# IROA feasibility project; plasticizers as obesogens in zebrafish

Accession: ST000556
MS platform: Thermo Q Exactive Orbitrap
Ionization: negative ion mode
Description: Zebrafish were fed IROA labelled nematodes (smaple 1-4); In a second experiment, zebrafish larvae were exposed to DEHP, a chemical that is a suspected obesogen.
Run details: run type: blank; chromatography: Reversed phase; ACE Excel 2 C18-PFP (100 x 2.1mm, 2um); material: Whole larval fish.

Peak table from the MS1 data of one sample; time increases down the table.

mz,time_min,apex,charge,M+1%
164.836,1.19,2.1e4,-,-
160.025,1.20,1.6e4,-,-
286.969,1.21,4.1e4,-,-
210.951,1.21,1.8e4,-,-
146.983,1.21,1.4e5,-,-
187.042,1.21,1.1e5,-,-
129.017,1.21,1.1e5,-,-
262.971,1.21,7.2e4,-,-
100.988,1.21,5.5e4,-,-
148.980,1.21,5.0e4,-,-
263.008,1.21,4.8e4,-,-
306.961,1.21,4.8e4,-,-
224.999,1.21,4.2e4,-,-
188.950,1.21,3.6e4,-,-
208.954,1.21,2.8e4,-,-
208.983,1.21,2.8e4,-,-
174.002,1.21,2.6e4,-,-
196.956,1.21,2.5e4,-,-
186.046,1.21,2.5e4,-,-
268.989,1.21,1.9e4,-,-
306.997,1.21,1.8e4,-,-
133.014,1.22,7.0e4,-,-
87.008,1.22,5.2e4,-,-
115.021,1.22,2.5e4,-,-
284.953,1.22,2.2e4,-,-
198.021,1.22,1.8e4,-,-
330.996,1.22,1.8e4,-,-
119.035,1.22,1.1e5,-,-
229.963,1.22,2.0e4,-,-
103.999,1.22,1.7e4,-,-
328.907,1.24,3.0e4,-,-
145.014,1.24,2.1e4,-,-
98.948,1.24,1.9e4,-,-
130.014,1.25,8.7e4,-,-
148.025,1.25,5.7e4,-,-
201.015,1.25,1.7e4,-,-
100.988,1.25,5.2e4,-,-
146.009,1.25,3.1e4,-,-
99.019,1.25,2.2e4,-,-
230.899,1.25,1.7e4,-,-
89.075,1.26,1.6e5,-,-
175.959,1.26,4.9e4,-,-
101.007,1.26,2.5e4,-,-
286.934,1.26,2.1e4,-,-
88.899,1.26,1.4e5,-,-
84.008,1.27,7.1e4,-,-
115.999,1.28,3.4e4,-,-
113.035,1.28,2.1e4,-,-
127.999,1.28,1.6e4,-,-
199.981,1.28,1.7e4,-,-
88.901,1.29,8.1e4,-,-
89.076,1.29,7.1e4,-,-
129.031,1.29,2.1e4,-,-
112.004,1.29,3.1e4,-,-
92.025,1.29,3.1e4,-,-
78.958,1.29,2.3e4,-,-
100.988,1.32,5.0e4,-,-
238.877,1.32,2.8e4,-,-
112.989,1.32,2.3e4,-,-
158.979,1.32,5.1e4,-,-
310.931,1.32,2.3e4,-,-
98.024,1.33,3.0e4,-,-
152.978,1.34,4.0e4,-,-
111.020,1.35,2.0e4,-,-
178.948,1.35,3.6e4,-,-
89.077,1.36,4.0e4,-,-
100.988,1.36,6.0e4,-,-
440.885,1.36,2.2e4,-,-
138.031,1.36,2.1e4,-,-
230.975,1.37,2.0e4,-,-
98.948,1.37,2.0e4,-,-
374.911,1.37,2.3e4,-,-
144.945,1.37,2.0e4,-,-
144.923,1.38,2.6e4,-,-
103.014,1.38,6.4e4,-,-
88.899,1.38,9.9e4,-,-
229.963,1.38,2.2e4,-,-
89.077,1.40,4.6e4,-,-
88.965,1.41,1.5e5,-,-
126.936,1.41,2.2e4,-,-
100.988,1.42,6.6e4,-,-
308.914,1.42,2.1e4,-,-
286.934,1.43,1.8e4,-,-
226.928,1.44,1.7e4,-,-
89.075,1.44,1.6e5,-,-
88.899,1.44,1.2e5,-,-
219.893,1.44,2.0e4,-,-
176.961,1.45,3.2e4,-,-
322.898,1.46,4.4e4,-,-
189.999,1.46,2.0e4,-,-
290.947,1.48,2.5e4,-,-
344.880,1.48,1.8e4,-,-
229.963,1.49,1.8e4,-,-
89.009,1.50,1.5e5,-,-
127.015,1.50,1.9e4,-,-
89.075,1.51,1.5e5,-,-
238.891,1.51,4.7e4,-,-
147.030,1.51,1.7e4,-,-
88.901,1.51,9.6e4,-,-
112.989,1.53,2.2e4,-,-
120.002,1.53,1.8e4,-,-
263.939,1.54,1.9e4,-,-
88.965,1.55,1.5e5,-,-
144.945,1.55,2.0e4,-,-
231.978,1.55,2.0e4,-,-
103.999,1.55,2.0e4,-,-
216.939,1.55,1.7e4,-,-
88.966,1.58,1.2e5,-,-
150.962,1.58,2.9e4,-,-
196.921,1.58,5.7e4,-,-
308.914,1.60,2.0e4,-,-
226.928,1.63,1.7e4,-,-
88.899,1.63,1.3e5,-,-
115.004,1.63,3.3e4,-,-
240.928,1.65,8.8e4,-,-
157.979,1.65,2.6e4,-,-
88.965,1.65,1.5e5,-,-
160.918,1.65,2.2e4,-,-
219.949,1.65,1.8e4,-,-
114.989,1.65,1.7e4,-,-
116.035,1.65,1.7e4,-,-
203.983,1.65,1.6e4,-,-
100.988,1.65,7.2e4,-,-
219.893,1.65,2.1e4,-,-
230.975,1.67,1.9e4,-,-
88.901,1.68,6.7e4,-,-
88.899,1.69,1.4e5,-,-
298.916,1.69,2.2e4,-,-
198.894,1.69,2.0e4,-,-
299.859,1.71,1.7e4,-,-
240.910,1.71,5.1e4,-,-
304.914,1.71,3.4e4,-,-
238.877,1.72,2.4e4,-,-
180.999,1.72,1.8e4,-,-
89.010,1.72,1.6e5,-,-
88.901,1.72,7.5e4,-,-
112.989,1.74,2.0e4,-,-
307.928,1.75,4.5e4,-,-
156.962,1.75,2.3e4,-,-
199.022,1.75,1.9e4,-,-
256.955,1.76,4.1e4,-,-
219.893,1.76,1.7e4,-,-
89.075,1.76,1.7e5,-,-
87.045,1.76,6.5e4,-,-
131.035,1.76,3.4e4,-,-
88.899,1.76,1.4e5,-,-
259.876,1.76,3.5e4,-,-
196.022,1.77,6.6e4,-,-
240.012,1.77,3.0e4,-,-
257.993,1.77,1.9e4,-,-
140.986,1.77,2.9e4,-,-
198.894,1.77,2.3e4,-,-
352.931,1.77,1.8e4,-,-
219.893,1.78,1.8e4,-,-
157.979,1.79,1.9e4,-,-
160.918,1.79,1.7e4,-,-
167.021,1.80,2.6e4,-,-
298.916,1.82,2.8e4,-,-
100.988,1.82,8.0e4,-,-
301.012,1.83,7.9e4,-,-
316.999,1.83,2.0e4,-,-
296.965,1.84,3.4e4,-,-
302.974,1.84,2.2e4,-,-
197.330,1.84,1.1e5,-,-
134.865,1.84,2.8e4,-,-
239.008,1.84,2.2e4,-,-
460.986,1.84,2.2e4,-,-
88.965,1.84,1.5e5,-,-
92.007,1.85,7.2e4,-,-
224.035,1.85,6.0e4,-,-
420.993,1.85,7.1e4,-,-
449.006,1.85,3.5e4,-,-
98.949,1.85,3.0e4,-,-
461.032,1.85,2.7e4,-,-
439.049,1.85,1.7e5,-,-
115.022,1.85,5.6e4,-,-
330.952,1.85,4.9e4,-,-
278.980,1.85,4.5e4,-,-
392.969,1.85,2.5e4,-,-
324.982,1.86,1.5e5,-,-
241.004,1.86,8.0e4,-,-
337.011,1.86,6.8e4,-,-
455.017,1.86,6.4e4,-,-
529.048,1.86,4.9e4,-,-
111.008,1.86,4.8e4,-,-
308.014,1.86,4.2e4,-,-
439.003,1.86,3.3e4,-,-
433.034,1.86,1.8e5,-,-
89.042,1.86,1.6e5,-,-
631.080,1.86,7.7e4,-,-
416.064,1.86,6.7e4,-,-
419.074,1.86,3.9e4,-,-
403.073,1.86,3.4e4,-,-
135.012,1.86,3.3e4,-,-
286.934,1.86,2.5e4,-,-
414.977,1.86,1.9e5,-,-
254.999,1.86,8.8e4,-,-
523.029,1.86,6.9e4,-,-
637.099,1.86,6.3e4,-,-
222.039,1.86,5.3e4,-,-
